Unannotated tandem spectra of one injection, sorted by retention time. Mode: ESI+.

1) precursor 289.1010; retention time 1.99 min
#m/e|Abund
211.084|1.00
127.038|0.79
199.087|0.57
171.096|0.47
159.096|0.40
245.050|0.25
146.086|0.24
211.099|0.18
210.101|0.18
212.096|0.16
212.088|0.13
128.039|0.13
146.094|0.12
253.109|0.11
113.117|0.11
183.083|0.11
187.087|0.10
126.036|0.09
224.077|0.09
213.116|0.08
236.078|0.08
156.043|0.07

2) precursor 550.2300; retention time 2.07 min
#m/e|Abund
532.243|1.00
370.192|0.89
514.234|0.77
252.105|0.44
352.188|0.37
462.787|0.34
548.134|0.33
177.043|0.32
449.169|0.29
505.021|0.29
434.059|0.24
533.242|0.24
186.035|0.21
281.082|0.20
110.077|0.19
322.922|0.18
513.994|0.18
232.160|0.18
224.104|0.17
289.059|0.16
388.192|0.16
247.056|0.15

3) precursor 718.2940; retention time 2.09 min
#m/e|Abund
244.150|1.00
578.007|0.38
700.300|0.32
571.171|0.24
609.773|0.24
363.021|0.22
602.275|0.19
375.085|0.19
639.128|0.18
590.977|0.17
694.223|0.16
227.143|0.16
668.232|0.16
682.293|0.16
701.289|0.16
702.241|0.16
560.127|0.15
701.225|0.15
133.049|0.14
266.083|0.14
388.195|0.14
400.792|0.14

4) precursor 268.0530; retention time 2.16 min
#m/e|Abund
91.054|1.00
91.060|0.34
103.063|0.14
173.023|0.13
136.082|0.11
163.074|0.10
124.044|0.09
145.029|0.08
136.018|0.08
125.022|0.08
178.083|0.07
171.036|0.06
187.067|0.06
208.159|0.06
77.042|0.06
169.024|0.06
177.978|0.05
140.110|0.05
174.068|0.05
217.062|0.05
107.089|0.05
122.068|0.05

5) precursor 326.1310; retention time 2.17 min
#m/e|Abund
244.085|1.00
142.045|0.48
142.052|0.25
122.091|0.14
150.056|0.14
230.068|0.14
165.013|0.13
250.122|0.13
112.040|0.12
215.069|0.12
96.043|0.12
237.132|0.11
214.088|0.11
129.014|0.10
171.095|0.10
222.081|0.10
235.042|0.10
139.048|0.09
174.059|0.09
308.085|0.09
157.046|0.09
237.118|0.09

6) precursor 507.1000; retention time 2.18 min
#m/e|Abund
345.070|1.00
327.061|0.96
198.036|0.55
346.082|0.40
214.041|0.38
345.087|0.36
208.061|0.35
345.057|0.33
168.046|0.31
170.027|0.31
165.134|0.30
392.096|0.30
329.084|0.28
221.095|0.28
258.112|0.26
391.102|0.23
198.027|0.22
328.075|0.22
126.086|0.22
357.070|0.21
490.154|0.20
283.106|0.18

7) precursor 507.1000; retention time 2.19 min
#m/e|Abund
345.068|1.00
392.094|0.36
328.067|0.33
230.040|0.20
270.063|0.14
294.194|0.14
327.056|0.13
349.084|0.12
346.062|0.10
244.151|0.10
392.108|0.10
237.048|0.10
203.053|0.09
430.092|0.09
198.038|0.09
280.999|0.09
241.041|0.08
212.039|0.07
255.115|0.07
345.108|0.07
346.079|0.07
231.057|0.07

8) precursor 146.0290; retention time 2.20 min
#m/e|Abund
91.054|1.00
91.063|0.27
128.053|0.21
128.045|0.21
104.067|0.15
93.040|0.15
102.039|0.14
129.048|0.12
101.038|0.11
101.046|0.10
107.050|0.09
110.068|0.09
90.003|0.08
119.049|0.07
90.046|0.07
107.060|0.06
119.042|0.06
132.056|0.06
117.056|0.06
128.065|0.06

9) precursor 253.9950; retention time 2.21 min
#m/e|Abund
121.029|1.00
93.036|0.17
155.091|0.17
122.034|0.12
83.093|0.09
104.113|0.09
113.967|0.08
152.070|0.08
100.041|0.08
161.987|0.08
237.070|0.07
111.049|0.07
149.012|0.07
162.024|0.07
172.098|0.06
111.086|0.06
150.020|0.06
237.084|0.06
172.057|0.05
173.058|0.05
133.908|0.05
65.040|0.05

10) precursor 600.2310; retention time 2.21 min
#m/e|Abund
276.142|1.00
258.132|0.88
420.199|0.59
438.190|0.34
582.249|0.34
420.180|0.27
244.156|0.25
297.867|0.19
438.210|0.18
203.008|0.17
520.270|0.15
297.017|0.14
363.084|0.14
391.000|0.14
488.099|0.14
564.244|0.14
96.047|0.13
250.095|0.13
582.181|0.13
186.088|0.13
296.173|0.13
352.047|0.13

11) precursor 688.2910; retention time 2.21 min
#m/e|Abund
688.301|1.00
244.146|0.30
670.294|0.25
244.158|0.23
262.163|0.23
444.116|0.12
294.057|0.11
190.121|0.11
215.071|0.10
533.169|0.08
204.068|0.07
210.060|0.07
401.083|0.07
683.941|0.07
540.189|0.07
424.196|0.06
149.076|0.06
671.295|0.06
671.316|0.06
340.823|0.06
349.118|0.06
463.710|0.06

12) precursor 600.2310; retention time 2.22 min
#m/e|Abund
276.144|1.00
258.133|0.59
438.197|0.44
311.072|0.42
420.184|0.35
258.149|0.20
421.197|0.16
402.171|0.15
582.219|0.14
583.250|0.11
312.065|0.11
381.047|0.11
425.169|0.11
582.925|0.10
572.211|0.09
145.052|0.09
304.119|0.09
441.921|0.09
350.031|0.08
379.157|0.08
418.116|0.07
350.128|0.07

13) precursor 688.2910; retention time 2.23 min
#m/e|Abund
688.300|1.00
244.162|0.54
536.172|0.34
670.301|0.26
262.167|0.21
244.151|0.19
369.156|0.16
478.014|0.13
634.280|0.11
504.081|0.10
245.162|0.09
261.137|0.08
304.069|0.08
671.279|0.08
180.088|0.07
427.042|0.07
409.142|0.07
557.127|0.07
244.105|0.07
381.053|0.07
668.812|0.06
245.840|0.06

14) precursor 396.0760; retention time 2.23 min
#m/e|Abund
250.072|1.00
278.066|0.91
318.058|0.39
224.058|0.26
235.048|0.19
234.042|0.18
251.072|0.14
248.054|0.14
223.052|0.13
262.074|0.12
236.051|0.12
222.043|0.10
233.045|0.09
266.070|0.09
306.063|0.08
155.050|0.08
276.050|0.07
179.030|0.07
235.038|0.07
85.040|0.06
303.035|0.06
331.065|0.06

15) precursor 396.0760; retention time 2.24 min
#m/e|Abund
250.071|1.00
278.066|0.73
318.061|0.47
235.047|0.30
224.056|0.25
236.053|0.18
290.073|0.15
234.039|0.15
251.078|0.14
279.068|0.13
306.067|0.13
262.074|0.12
246.047|0.12
247.045|0.11
201.018|0.08
294.062|0.07
222.041|0.06
308.085|0.06
247.056|0.06
223.049|0.05
220.031|0.05
155.048|0.05

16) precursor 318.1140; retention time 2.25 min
#m/e|Abund
240.101|1.00
246.050|0.35
240.113|0.22
300.182|0.17
228.094|0.17
155.050|0.16
229.038|0.15
112.043|0.15
188.048|0.14
246.039|0.14
111.057|0.14
230.110|0.14
258.119|0.13
173.050|0.13
303.039|0.12
230.047|0.12
200.972|0.10
269.109|0.10
114.052|0.10
173.061|0.10
201.116|0.10
210.093|0.10

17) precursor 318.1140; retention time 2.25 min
#m/e|Abund
240.103|1.00
240.116|0.41
228.113|0.31
212.107|0.30
127.061|0.29
155.042|0.25
246.046|0.19
226.088|0.18
228.100|0.18
198.098|0.18
303.034|0.17
112.042|0.16
212.121|0.16
300.094|0.14
110.056|0.14
256.021|0.14
262.081|0.14
187.073|0.13
246.037|0.13
145.063|0.12
82.029|0.12
124.985|0.12

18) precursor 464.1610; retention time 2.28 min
#m/e|Abund
284.125|1.00
240.136|0.83
254.121|0.22
238.120|0.19
241.139|0.19
254.108|0.17
324.301|0.16
302.132|0.15
242.114|0.15
229.127|0.15
223.111|0.14
321.108|0.14
302.141|0.13
259.071|0.12
155.041|0.12
222.117|0.11
333.113|0.11
196.094|0.10
307.109|0.10
401.119|0.10
162.092|0.09
203.093|0.09

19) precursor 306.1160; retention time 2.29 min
#m/e|Abund
137.062|1.00
110.060|0.61
137.053|0.29
138.064|0.18
288.165|0.14
246.111|0.13
189.059|0.12
234.037|0.11
235.061|0.10
155.039|0.10
110.068|0.10
172.071|0.10
83.087|0.09
96.047|0.09
111.068|0.08
220.025|0.08
149.074|0.07
181.085|0.07
111.061|0.06
216.105|0.06
191.065|0.06
90.062|0.06

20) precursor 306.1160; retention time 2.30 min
#m/e|Abund
137.060|1.00
110.064|0.30
110.055|0.13
246.121|0.13
200.111|0.11
154.060|0.10
155.049|0.10
219.015|0.10
184.054|0.07
218.088|0.06
115.964|0.06
228.103|0.06
216.106|0.06
249.052|0.05
122.083|0.05
236.056|0.05
138.063|0.05
172.073|0.05
260.061|0.04
86.097|0.04
109.073|0.04
149.023|0.04

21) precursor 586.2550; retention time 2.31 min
#m/e|Abund
568.266|1.00
244.152|0.48
244.166|0.34
569.267|0.23
568.237|0.13
136.068|0.11
406.212|0.10
122.024|0.09
441.087|0.09
262.155|0.09
382.095|0.08
568.350|0.08
403.151|0.08
116.075|0.07
271.010|0.07
402.119|0.07
506.183|0.07
246.145|0.06
489.037|0.06
387.131|0.06
468.075|0.06
224.121|0.05

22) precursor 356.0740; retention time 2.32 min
#m/e|Abund
136.063|1.00
70.069|0.24
224.055|0.22
143.019|0.19
97.030|0.18
111.061|0.16
84.082|0.15
137.069|0.12
225.135|0.11
123.085|0.10
143.026|0.10
114.096|0.10
124.037|0.10
141.077|0.10
148.064|0.10
153.093|0.10
223.032|0.10
217.094|0.09
250.096|0.09
178.061|0.09
252.153|0.09
264.048|0.09

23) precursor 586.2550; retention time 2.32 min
#m/e|Abund
568.262|1.00
244.155|0.69
419.169|0.13
244.169|0.13
262.163|0.13
245.159|0.12
226.140|0.12
226.151|0.10
569.261|0.09
238.058|0.08
267.010|0.08
454.139|0.08
429.194|0.08
355.104|0.07
548.369|0.07
128.109|0.07
368.157|0.07
112.115|0.06
213.127|0.06
499.213|0.06
204.108|0.06
213.119|0.06

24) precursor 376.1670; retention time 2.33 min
#m/e|Abund
244.156|1.00
244.175|0.13
245.158|0.11
226.145|0.09
97.035|0.08
115.045|0.07
153.069|0.05
162.077|0.05
228.163|0.05
242.993|0.04
139.077|0.04
279.096|0.04
306.121|0.04
317.078|0.04
245.058|0.04
98.067|0.03
206.121|0.03
111.053|0.03
182.979|0.03
128.057|0.03
164.088|0.03
341.175|0.03

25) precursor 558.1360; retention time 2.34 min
#m/e|Abund
318.057|1.00
294.065|0.31
278.073|0.25
480.108|0.23
342.079|0.17
302.066|0.17
139.049|0.17
208.048|0.16
266.062|0.14
319.061|0.14
155.043|0.13
223.052|0.12
396.166|0.10
540.126|0.10
343.072|0.10
378.094|0.10
378.107|0.10
234.051|0.09
333.126|0.09
360.089|0.09
173.057|0.08
462.111|0.08

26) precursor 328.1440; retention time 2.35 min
#m/e|Abund
246.103|1.00
128.073|0.65
198.051|0.44
158.085|0.43
246.092|0.42
140.073|0.40
111.048|0.35
228.084|0.34
180.073|0.31
126.056|0.30
112.115|0.29
127.098|0.29
138.065|0.29
181.974|0.29
250.922|0.29
102.061|0.28
68.056|0.26
97.055|0.25
105.068|0.24
197.062|0.24
249.204|0.24
197.036|0.22

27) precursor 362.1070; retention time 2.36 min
#m/e|Abund
214.088|1.00
317.134|0.66
141.028|0.56
171.073|0.53
231.092|0.51
170.055|0.47
262.953|0.47
215.154|0.45
232.115|0.44
126.063|0.41
213.071|0.40
222.095|0.38
167.040|0.36
291.177|0.36
121.069|0.35
273.089|0.35
173.054|0.34
304.095|0.31
148.042|0.30
345.250|0.30
158.100|0.29
201.052|0.28

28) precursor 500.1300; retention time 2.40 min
#m/e|Abund
260.057|1.00
334.121|0.33
172.073|0.29
284.071|0.21
167.032|0.20
302.074|0.19
334.133|0.17
338.090|0.12
173.066|0.10
194.053|0.10
278.061|0.10
298.052|0.10
237.097|0.09
171.077|0.08
147.049|0.08
345.087|0.08
436.137|0.08
285.091|0.07
374.164|0.07
154.048|0.07
249.048|0.07
347.096|0.07

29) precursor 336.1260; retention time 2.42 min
#m/e|Abund
240.103|1.00
173.057|0.56
135.081|0.50
147.081|0.49
97.040|0.47
155.045|0.43
212.103|0.33
241.107|0.30
212.113|0.26
155.053|0.25
124.039|0.22
124.045|0.13
142.065|0.12
258.111|0.11
228.101|0.10
88.043|0.09
299.046|0.09
139.049|0.08
85.043|0.08
107.052|0.08
218.082|0.08
227.129|0.08

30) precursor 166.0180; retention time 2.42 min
#m/e|Abund
84.962|1.00
84.942|0.15
122.105|0.13
111.060|0.10
121.029|0.10
103.060|0.09
107.067|0.08
94.070|0.08
79.060|0.07
78.051|0.05
97.068|0.05
122.064|0.05
107.056|0.05
92.052|0.04
152.066|0.04
116.901|0.04
93.054|0.04
97.058|0.04
79.052|0.04
81.049|0.04
93.048|0.04
137.092|0.04

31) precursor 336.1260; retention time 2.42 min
#m/e|Abund
240.103|1.00
173.056|0.48
212.107|0.46
147.083|0.30
135.082|0.28
173.048|0.18
155.047|0.17
97.040|0.15
97.045|0.15
205.093|0.14
228.099|0.11
173.071|0.09
107.054|0.08
155.056|0.07
124.041|0.07
206.094|0.07
172.074|0.07
127.052|0.07
125.040|0.06
159.084|0.06
139.048|0.06
234.112|0.06

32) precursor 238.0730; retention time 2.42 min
#m/e|Abund
146.096|1.00
129.067|0.26
92.052|0.12
119.075|0.12
106.077|0.11
136.047|0.11
219.073|0.10
120.083|0.10
118.066|0.10
136.931|0.09
103.057|0.09
192.066|0.09
108.054|0.08
121.974|0.08
134.103|0.07
124.042|0.07
157.103|0.07
172.037|0.07
221.133|0.07
148.933|0.06
176.108|0.06
110.092|0.06

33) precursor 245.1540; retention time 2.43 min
#m/e|Abund
100.113|1.00
228.164|0.23
99.045|0.20
83.086|0.17
182.151|0.15
104.110|0.13
146.081|0.11
83.047|0.09
101.118|0.08
182.160|0.08
127.046|0.07
114.087|0.07
72.047|0.06
227.036|0.06
111.045|0.06
155.075|0.05
163.071|0.05
114.100|0.05
125.069|0.05
110.061|0.05
222.037|0.04
133.056|0.04

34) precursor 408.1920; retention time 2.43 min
#m/e|Abund
244.157|1.00
262.169|0.17
226.147|0.12
408.194|0.10
166.073|0.07
165.093|0.07
277.049|0.06
144.062|0.06
262.177|0.06
334.206|0.06
226.136|0.05
97.033|0.04
292.167|0.04
85.035|0.04
245.165|0.04
390.208|0.04
317.164|0.04
142.056|0.04
113.070|0.04
129.045|0.04
95.062|0.03
245.155|0.03

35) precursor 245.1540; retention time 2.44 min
#m/e|Abund
100.113|1.00
228.161|0.58
182.155|0.18
98.096|0.13
99.043|0.13
182.120|0.12
83.050|0.09
99.069|0.09
114.094|0.09
120.081|0.09
114.087|0.08
99.049|0.07
85.033|0.07
157.043|0.07
81.070|0.06
84.044|0.06
145.085|0.06
111.084|0.06
110.057|0.06
146.086|0.06
104.075|0.06
228.024|0.05

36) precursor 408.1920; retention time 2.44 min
#m/e|Abund
244.162|1.00
244.150|0.54
262.171|0.38
226.145|0.31
390.212|0.22
391.205|0.21
391.132|0.19
166.074|0.19
206.046|0.17
372.208|0.14
227.151|0.14
245.156|0.14
216.109|0.13
113.071|0.13
293.118|0.13
129.056|0.11
162.073|0.11
245.173|0.11
112.112|0.10
363.159|0.09
177.058|0.09
274.093|0.08

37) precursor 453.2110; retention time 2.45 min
#m/e|Abund
118.086|1.00
118.092|0.38
334.141|0.08
112.044|0.07
169.099|0.05
119.092|0.05
264.126|0.05
198.100|0.05
247.308|0.04
264.145|0.04
285.085|0.04
326.143|0.04
236.068|0.04
194.064|0.04
244.186|0.04
268.032|0.04
235.144|0.04
311.094|0.04
123.058|0.03
238.137|0.03
348.180|0.03
286.919|0.03

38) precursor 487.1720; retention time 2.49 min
#m/e|Abund
152.048|1.00
173.057|0.74
129.086|0.17
251.024|0.16
152.059|0.15
199.104|0.15
152.038|0.14
318.155|0.13
202.088|0.13
147.088|0.12
254.121|0.11
293.121|0.11
183.045|0.10
271.034|0.10
334.172|0.10
230.108|0.10
322.131|0.10
147.050|0.09
145.051|0.09
344.128|0.09
416.188|0.09
428.179|0.09

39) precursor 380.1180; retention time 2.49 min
#m/e|Abund
141.030|1.00
256.103|0.28
274.112|0.25
156.056|0.24
155.050|0.16
137.030|0.15
172.081|0.15
173.054|0.15
214.089|0.14
241.110|0.14
173.085|0.12
232.107|0.11
164.084|0.08
157.062|0.07
198.054|0.07
320.117|0.07
215.089|0.07
186.067|0.07
210.047|0.07
284.098|0.07
107.053|0.06
150.079|0.06

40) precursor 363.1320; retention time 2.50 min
#m/e|Abund
231.084|1.00
153.049|0.82
363.130|0.74
140.075|0.68
175.061|0.63
208.085|0.61
231.118|0.60
190.008|0.57
97.040|0.55
319.135|0.55
248.084|0.48
125.048|0.46
286.130|0.46
231.078|0.45
288.056|0.44
147.044|0.42
194.045|0.40
259.171|0.40
275.108|0.40
244.068|0.39
317.162|0.39
346.160|0.38

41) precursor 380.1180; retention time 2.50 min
#m/e|Abund
141.029|1.00
274.110|0.51
112.041|0.27
172.031|0.23
155.041|0.22
247.065|0.16
200.066|0.16
192.109|0.15
145.065|0.14
227.128|0.14
284.103|0.14
298.113|0.14
182.121|0.13
191.071|0.12
85.036|0.12
137.029|0.11
227.025|0.11
198.056|0.11
282.051|0.11
209.072|0.10
191.090|0.10
309.126|0.10

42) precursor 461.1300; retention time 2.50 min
#m/e|Abund
210.093|1.00
283.105|0.59
388.137|0.39
237.100|0.38
388.152|0.31
226.093|0.29
182.095|0.28
265.092|0.21
237.110|0.20
196.078|0.20
378.768|0.19
379.168|0.19
180.079|0.17
281.108|0.15
444.212|0.15
461.127|0.15
298.087|0.15
398.196|0.13
381.151|0.12
323.077|0.12
126.052|0.12
172.074|0.12

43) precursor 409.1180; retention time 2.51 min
#m/e|Abund
166.072|1.00
114.063|0.19
169.047|0.17
137.022|0.14
350.188|0.13
276.125|0.13
391.107|0.13
318.035|0.12
296.122|0.12
140.036|0.10
189.094|0.10
195.119|0.10
351.174|0.10
142.051|0.09
402.115|0.09
326.997|0.09
334.131|0.09
145.051|0.09
224.987|0.08
112.035|0.08
237.188|0.08
293.159|0.08

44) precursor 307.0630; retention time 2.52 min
#m/e|Abund
174.057|1.00
174.048|0.31
147.053|0.25
147.045|0.23
175.059|0.19
175.011|0.16
174.067|0.13
261.086|0.11
188.105|0.10
146.064|0.10
130.030|0.09
196.997|0.09
98.062|0.08
136.077|0.08
191.065|0.08
76.019|0.08
228.114|0.07
170.106|0.07
81.074|0.06
203.081|0.06
111.061|0.06
160.954|0.06

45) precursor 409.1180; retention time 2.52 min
#m/e|Abund
166.072|1.00
115.065|0.24
114.053|0.16
251.065|0.15
309.192|0.12
216.112|0.10
229.085|0.10
375.249|0.10
203.007|0.09
292.079|0.09
391.184|0.09
234.100|0.09
363.158|0.09
391.115|0.09
156.104|0.09
167.082|0.08
136.078|0.08
247.071|0.08
258.080|0.08
391.227|0.08
198.080|0.08
205.083|0.08

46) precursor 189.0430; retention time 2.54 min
#m/e|Abund
144.046|1.00
116.056|0.14
98.068|0.12
146.094|0.10
116.049|0.09
112.043|0.09
115.054|0.09
128.070|0.07
149.100|0.07
111.046|0.06
172.036|0.06
93.079|0.06
143.065|0.06
157.089|0.06
116.042|0.06
116.065|0.06
160.081|0.06
77.079|0.05
173.116|0.05
84.042|0.05
94.053|0.05
99.006|0.04

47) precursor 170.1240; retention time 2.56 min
#m/e|Abund
115.056|1.00
140.049|0.16
142.075|0.15
140.059|0.15
141.050|0.10
141.060|0.09
116.052|0.09
70.062|0.09
88.979|0.08
110.058|0.07
111.083|0.07
79.060|0.06
112.117|0.06
80.051|0.05
109.051|0.05
55.054|0.05
83.084|0.04
140.042|0.04
153.064|0.04
155.076|0.04
142.066|0.04
78.032|0.04

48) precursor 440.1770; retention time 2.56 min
#m/e|Abund
306.129|1.00
228.088|0.60
288.117|0.21
135.080|0.21
270.115|0.19
313.069|0.14
204.089|0.12
135.090|0.12
86.104|0.11
330.187|0.10
247.104|0.09
228.103|0.09
147.085|0.07
231.084|0.07
396.129|0.07
159.081|0.07
361.049|0.07
182.124|0.06
394.090|0.06
179.079|0.06
270.103|0.06
253.001|0.06

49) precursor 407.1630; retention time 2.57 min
#m/e|Abund
286.105|1.00
319.148|0.93
260.116|0.88
303.144|0.65
271.106|0.51
254.071|0.46
261.134|0.45
266.053|0.44
233.033|0.40
259.824|0.40
184.057|0.39
137.025|0.35
294.040|0.34
238.168|0.33
307.108|0.33
151.044|0.32
247.157|0.32
347.106|0.32
363.287|0.32
373.007|0.32
198.118|0.31
275.114|0.31

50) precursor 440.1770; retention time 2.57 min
#m/e|Abund
306.135|1.00
288.119|0.78
228.088|0.45
307.130|0.31
135.079|0.27
258.114|0.22
288.130|0.15
289.061|0.14
270.116|0.14
270.108|0.13
359.054|0.12
246.111|0.12
258.103|0.10
252.105|0.09
155.043|0.09
173.054|0.09
289.118|0.09
189.071|0.08
247.043|0.08
172.074|0.08
222.107|0.07
177.033|0.07

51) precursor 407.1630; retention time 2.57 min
#m/e|Abund
331.107|1.00
304.000|0.81
313.052|0.56
167.089|0.48
304.053|0.43
212.133|0.40
172.063|0.37
283.024|0.37
228.159|0.36
139.081|0.34
310.105|0.31
143.077|0.31
269.059|0.31
198.055|0.30
244.059|0.30
336.184|0.29
122.066|0.28
289.143|0.28
187.044|0.27
136.076|0.27
231.128|0.27
304.070|0.27

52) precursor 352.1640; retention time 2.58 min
#m/e|Abund
280.166|1.00
211.109|0.19
334.137|0.19
219.047|0.17
120.087|0.15
136.057|0.12
223.101|0.12
178.951|0.10
167.073|0.10
164.075|0.09
229.157|0.09
220.041|0.08
175.071|0.08
293.117|0.08
152.080|0.08
209.033|0.08
109.044|0.07
281.166|0.07
192.071|0.07
234.973|0.06
246.100|0.06
112.113|0.06

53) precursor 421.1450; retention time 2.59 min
#m/e|Abund
404.181|1.00
149.011|0.85
276.069|0.80
326.121|0.79
183.077|0.74
172.076|0.61
375.108|0.61
269.071|0.59
271.043|0.57
363.166|0.57
288.105|0.56
98.060|0.54
153.071|0.54
127.075|0.51
243.015|0.49
252.144|0.49
260.154|0.49
192.115|0.46
287.075|0.46
331.139|0.46
413.165|0.46
249.032|0.43

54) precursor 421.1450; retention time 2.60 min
#m/e|Abund
172.076|1.00
130.071|0.82
204.036|0.76
363.167|0.74
305.138|0.69
124.087|0.59
195.088|0.59
234.044|0.56
126.064|0.54
345.092|0.47
181.016|0.44
403.165|0.44
214.064|0.42
224.090|0.41
153.078|0.40
215.061|0.39
301.127|0.39
366.099|0.38
285.017|0.34
345.186|0.34
288.112|0.33
404.136|0.33

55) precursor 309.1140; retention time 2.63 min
#m/e|Abund
175.072|1.00
135.079|0.37
135.084|0.17
107.049|0.13
114.064|0.08
97.029|0.05
114.057|0.05
195.073|0.05
162.056|0.04
133.068|0.04
107.086|0.04
136.089|0.04
147.053|0.04
176.058|0.04
174.109|0.03
121.033|0.03
176.082|0.03
146.032|0.03
162.959|0.03
207.088|0.03
77.039|0.03
266.080|0.03

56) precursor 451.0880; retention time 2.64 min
#m/e|Abund
245.034|1.00
201.044|0.13
343.034|0.09
246.039|0.09
186.997|0.08
172.083|0.08
172.070|0.07
186.989|0.06
357.059|0.06
375.073|0.06
213.009|0.05
258.114|0.05
219.094|0.04
124.042|0.04
347.015|0.04
390.146|0.04
171.118|0.04
112.125|0.04
358.098|0.04
375.055|0.04
407.200|0.04
186.969|0.03

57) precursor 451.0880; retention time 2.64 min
#m/e|Abund
245.032|1.00
201.051|0.21
245.046|0.16
419.087|0.14
115.007|0.10
246.042|0.09
143.000|0.08
419.114|0.07
311.999|0.07
322.090|0.07
187.001|0.06
278.042|0.06
375.067|0.06
128.071|0.05
273.984|0.05
375.052|0.05
155.042|0.04
293.118|0.04
123.083|0.04
186.990|0.04
315.178|0.04
173.081|0.04

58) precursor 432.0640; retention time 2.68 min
#m/e|Abund
226.008|1.00
208.988|0.36
130.058|0.21
432.064|0.18
213.053|0.14
95.059|0.11
157.076|0.11
370.078|0.10
271.109|0.10
183.063|0.09
243.079|0.09
298.144|0.09
157.029|0.09
387.116|0.08
415.129|0.08
389.165|0.08
358.223|0.07
173.056|0.07
247.120|0.07
251.096|0.07
343.137|0.07
120.080|0.07

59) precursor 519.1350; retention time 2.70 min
#m/e|Abund
357.109|1.00
267.112|0.85
502.171|0.59
259.077|0.49
276.197|0.49
270.064|0.40
307.188|0.40
105.067|0.39
502.140|0.39
110.063|0.38
177.089|0.38
278.129|0.38
278.147|0.32
415.192|0.32
202.999|0.31
317.110|0.31
98.098|0.30
442.037|0.30
169.094|0.29
312.140|0.29
328.052|0.29
342.118|0.29

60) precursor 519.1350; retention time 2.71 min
#m/e|Abund
475.161|1.00
415.196|0.95
259.072|0.90
239.127|0.87
392.981|0.74
313.117|0.64
325.113|0.59
186.074|0.54
355.079|0.54
227.184|0.51
157.970|0.49
229.067|0.49
357.955|0.48
241.074|0.46
340.102|0.46
357.100|0.46
159.103|0.44
184.077|0.44
329.063|0.44
256.196|0.43
391.104|0.43
124.041|0.41

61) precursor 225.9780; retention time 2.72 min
#m/e|Abund
81.071|1.00
79.054|0.56
208.980|0.13
77.039|0.06
82.075|0.06
154.936|0.05
67.054|0.04
115.012|0.04
65.041|0.03
96.081|0.02
77.045|0.02
80.059|0.02

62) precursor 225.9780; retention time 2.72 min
#m/e|Abund
81.070|1.00
79.054|0.62
208.984|0.11
77.039|0.11
144.979|0.05
113.023|0.03
96.082|0.03
93.988|0.03
115.012|0.03
198.065|0.03
82.072|0.03
119.054|0.02
93.992|0.02
93.026|0.02
154.935|0.02
162.059|0.02
154.943|0.02
111.014|0.02
138.963|0.02
123.016|0.02

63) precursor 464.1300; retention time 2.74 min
#m/e|Abund
226.010|1.00
283.139|0.42
307.087|0.39
335.085|0.39
298.079|0.35
447.157|0.35
133.087|0.34
231.099|0.30
84.046|0.30
293.157|0.25
225.080|0.24
228.094|0.21
154.964|0.21
214.046|0.21
126.059|0.20
315.108|0.20
403.063|0.20
464.135|0.20
209.086|0.19
217.085|0.18
323.075|0.18
447.229|0.18

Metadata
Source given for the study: cover crops
Preparation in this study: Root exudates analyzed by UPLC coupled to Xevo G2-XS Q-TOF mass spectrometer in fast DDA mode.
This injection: material: root exudate
Project: CoverCrop RootExudates LCMS/MS DDA
